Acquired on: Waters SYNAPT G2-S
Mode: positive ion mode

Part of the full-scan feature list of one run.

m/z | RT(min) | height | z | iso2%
530.531 | 18.74 | 2.9e2 | - | -
361.092 | 18.74 | 1.7e2 | - | -
278.951 | 18.76 | 4.1e2 | - | -
689.194 | 18.76 | 3.3e2 | - | -
376.356 | 18.76 | 3.2e2 | - | -
409.180 | 18.76 | 3.1e2 | - | -
258.281 | 18.76 | 2.8e2 | - | -
365.155 | 18.76 | 2.8e2 | - | -
312.358 | 18.76 | 2.4e2 | - | -
543.565 | 18.76 | 1.7e2 | - | -
204.982 | 18.78 | 2.5e2 | - | -
403.411 | 18.78 | 1.8e2 | - | -
332.354 | 18.78 | 1.6e2 | - | -
615.177 | 18.78 | 1.6e2 | - | -
376.930 | 18.80 | 4.9e2 | - | -
360.952 | 18.80 | 4.1e2 | - | -
542.560 | 18.80 | 2.5e2 | - | -
111.091 | 18.81 | 3.5e2 | - | -
488.504 | 18.81 | 3.4e2 | - | -
112.112 | 18.81 | 2.3e2 | - | -
274.973 | 18.81 | 1.9e2 | - | -
633.106 | 18.84 | 3.3e2 | - | -
368.425 | 18.84 | 2.7e2 | - | -
784.140 | 18.84 | 2.2e2 | - | -
146.165 | 18.84 | 2.2e2 | - | -
236.885 | 18.84 | 1.8e2 | - | -
225.007 | 18.84 | 1.7e2 | - | -
100.980 | 18.84 | 1.5e2 | - | -
763.210 | 18.86 | 3.4e2 | - | -
321.129 | 18.86 | 2.9e2 | - | -
296.956 | 18.86 | 2.4e2 | - | -
489.052 | 18.86 | 1.6e2 | - | -
282.050 | 18.88 | 3.7e2 | - | -
415.954 | 18.88 | 3.5e2 | - | -
342.018 | 18.88 | 2.7e2 | - | -
502.490 | 18.88 | 2.0e2 | - | -
283.045 | 18.88 | 2.0e2 | - | -
114.066 | 18.88 | 1.8e2 | - | -
429.239 | 18.88 | 1.6e2 | - | -
360.385 | 18.88 | 1.6e2 | - | -
410.906 | 18.89 | 2.2e2 | - | -
343.011 | 18.89 | 2.0e2 | - | -
400.981 | 18.89 | 1.8e2 | - | -
614.170 | 18.91 | 2.9e2 | - | -
301.018 | 18.91 | 2.4e2 | - | -
708.114 | 18.91 | 2.3e2 | - | -
787.225 | 18.91 | 2.2e2 | - | -
204.984 | 18.91 | 1.8e2 | - | -
145.027 | 18.91 | 1.7e2 | - | -
209.152 | 18.93 | 3.4e2 | - | -
221.084 | 18.93 | 3.1e2 | - | -
423.196 | 18.93 | 2.9e2 | - | -
571.599 | 18.93 | 2.6e2 | - | -
234.917 | 18.93 | 1.7e2 | - | -
572.934 | 18.94 | 2.5e2 | - | -
502.496 | 18.94 | 2.4e2 | - | -
280.094 | 18.94 | 2.2e2 | - | -
408.362 | 18.94 | 1.6e2 | - | -
762.203 | 18.96 | 5.0e2 | - | -
503.332 | 18.96 | 1.7e2 | - | -
706.140 | 18.98 | 3.5e2 | - | -
255.979 | 18.98 | 2.8e2 | - | -
786.230 | 18.98 | 2.3e2 | - | -
837.240 | 18.98 | 1.5e2 | - | -
262.979 | 19.00 | 4.0e2 | - | -
116.001 | 19.00 | 2.3e2 | - | -
399.976 | 19.00 | 1.7e2 | - | -
199.179 | 19.00 | 1.6e2 | - | -
637.302 | 19.01 | 1.9e2 | - | -
159.018 | 19.03 | 2.4e2 | - | -
505.101 | 19.03 | 1.9e2 | - | -
529.514 | 19.03 | 1.8e2 | - | -
106.965 | 19.03 | 1.6e2 | - | -
400.974 | 19.03 | 1.6e2 | - | -
420.969 | 19.05 | 4.2e2 | - | -
354.939 | 19.05 | 4.0e2 | - | -
785.223 | 19.05 | 3.7e2 | - | -
143.038 | 19.05 | 2.1e2 | - | -
339.966 | 19.05 | 2.1e2 | - | -
725.224 | 19.05 | 2.0e2 | - | -
334.917 | 19.05 | 1.9e2 | - | -
268.976 | 19.05 | 1.8e2 | - | -
407.179 | 19.05 | 1.6e2 | - | -
212.238 | 19.06 | 2.6e2 | - | -
274.972 | 19.06 | 2.6e2 | - | -
530.519 | 19.06 | 2.6e2 | - | -
282.048 | 19.06 | 2.4e2 | - | -
502.488 | 19.06 | 2.0e2 | - | -
688.207 | 19.06 | 2.0e2 | - | -
343.990 | 19.06 | 1.7e2 | - | -
280.097 | 19.08 | 2.3e2 | - | -
688.183 | 19.08 | 2.2e2 | - | -
233.077 | 19.08 | 2.1e2 | - | -
237.078 | 19.08 | 2.0e2 | - | -
159.019 | 19.08 | 1.9e2 | - | -
496.954 | 19.11 | 4.8e2 | - | -
528.510 | 19.11 | 3.9e2 | - | -
542.559 | 19.11 | 3.0e2 | - | -
342.015 | 19.11 | 2.3e2 | - | -
209.173 | 19.11 | 2.1e2 | - | -
681.491 | 19.11 | 1.6e2 | - | -
300.989 | 19.11 | 1.5e2 | - | -
420.964 | 19.13 | 4.7e2 | - | -
452.917 | 19.13 | 4.5e2 | - | -
116.986 | 19.13 | 4.1e2 | - | -
301.018 | 19.13 | 3.2e2 | - | -
572.939 | 19.13 | 2.8e2 | - | -
327.380 | 19.13 | 2.4e2 | - | -
207.032 | 19.13 | 2.2e2 | - | -
460.476 | 19.14 | 3.8e2 | - | -
204.983 | 19.14 | 2.5e2 | - | -
297.044 | 19.14 | 2.4e2 | - | -
357.009 | 19.14 | 2.2e2 | - | -
418.943 | 19.14 | 1.8e2 | - | -
191.054 | 19.14 | 1.8e2 | - | -
145.026 | 19.14 | 1.6e2 | - | -
307.051 | 19.14 | 1.6e2 | - | -
144.032 | 19.16 | 4.4e2 | - | -
357.063 | 19.16 | 3.6e2 | - | -
480.973 | 19.16 | 2.4e2 | - | -
316.965 | 19.16 | 2.0e2 | - | -
518.950 | 19.16 | 1.6e2 | - | -
689.196 | 19.18 | 3.0e2 | - | -
356.072 | 19.18 | 2.9e2 | - | -
158.995 | 19.18 | 2.9e2 | - | -
408.360 | 19.18 | 2.8e2 | - | -
392.905 | 19.18 | 2.7e2 | - | -
310.201 | 19.18 | 1.7e2 | - | -
143.994 | 19.18 | 1.7e2 | - | -
335.340 | 19.20 | 3.4e2 | - | -
258.958 | 19.20 | 3.4e2 | - | -
141.005 | 19.20 | 3.3e2 | - | -
390.909 | 19.20 | 2.2e2 | - | -
100.980 | 19.20 | 2.0e2 | - | -
340.965 | 19.20 | 2.0e2 | - | -
216.943 | 19.20 | 1.9e2 | - | -
142.976 | 19.21 | 3.0e2 | - | -
234.916 | 19.21 | 3.0e2 | - | -
277.103 | 19.21 | 2.8e2 | - | -
158.977 | 19.21 | 2.5e2 | - | -
190.908 | 19.21 | 1.9e2 | - | -
838.224 | 19.21 | 1.8e2 | - | -
368.423 | 19.23 | 2.3e2 | - | -
637.462 | 19.23 | 1.7e2 | - | -
306.305 | 19.25 | 2.3e2 | - | -
255.979 | 19.25 | 2.0e2 | - | -
343.992 | 19.25 | 1.8e2 | - | -
149.023 | 19.25 | 1.8e2 | - | -
518.941 | 19.25 | 1.7e2 | - | -
258.996 | 19.25 | 1.6e2 | - | -
489.051 | 19.25 | 1.6e2 | - | -
631.111 | 19.26 | 4.2e2 | - | -
706.140 | 19.26 | 3.3e2 | - | -
274.975 | 19.26 | 2.9e2 | - | -
342.019 | 19.26 | 1.9e2 | - | -
332.953 | 19.26 | 1.9e2 | - | -
160.986 | 19.26 | 1.9e2 | - | -
376.352 | 19.26 | 1.7e2 | - | -
174.089 | 19.26 | 1.7e2 | - | -
360.336 | 19.26 | 1.7e2 | - | -
278.948 | 19.28 | 2.8e2 | - | -
366.404 | 19.28 | 2.7e2 | - | -
409.183 | 19.28 | 2.3e2 | - | -
762.234 | 19.28 | 2.1e2 | - | -
372.946 | 19.28 | 1.9e2 | - | -
372.940 | 19.30 | 3.2e2 | - | -
429.238 | 19.30 | 1.6e2 | - | -
836.222 | 19.32 | 4.6e2 | - | -
212.236 | 19.32 | 4.2e2 | - | -
417.032 | 19.32 | 2.9e2 | - | -
134.962 | 19.32 | 2.3e2 | - | -
209.152 | 19.32 | 2.3e2 | - | -
496.950 | 19.33 | 4.0e2 | - | -
300.989 | 19.33 | 3.0e2 | - | -
539.161 | 19.33 | 2.6e2 | - | -
802.248 | 19.35 | 4.9e2 | - | -
547.358 | 19.35 | 1.6e2 | - | -
422.469 | 19.38 | 3.4e2 | - | -
316.967 | 19.38 | 3.0e2 | - | -
344.983 | 19.38 | 2.5e2 | - | -
339.965 | 19.38 | 2.4e2 | - | -
217.104 | 19.38 | 2.4e2 | - | -
552.633 | 19.38 | 2.3e2 | - | -
529.512 | 19.38 | 2.0e2 | - | -
345.002 | 19.38 | 2.0e2 | - | -
130.933 | 19.38 | 1.9e2 | - | -
307.051 | 19.38 | 1.7e2 | - | -
226.011 | 19.38 | 1.6e2 | - | -
157.974 | 19.40 | 2.4e2 | - | -
689.194 | 19.40 | 2.3e2 | - | -
709.130 | 19.40 | 1.9e2 | - | -
258.966 | 19.41 | 4.2e2 | - | -
316.996 | 19.41 | 2.9e2 | - | -
489.053 | 19.41 | 1.8e2 | - | -
374.375 | 19.41 | 1.7e2 | - | -
376.356 | 19.43 | 2.8e2 | - | -
258.970 | 19.43 | 2.7e2 | - | -
488.505 | 19.45 | 3.7e2 | - | -
158.979 | 19.46 | 2.5e2 | - | -
115.957 | 19.46 | 2.0e2 | - | -
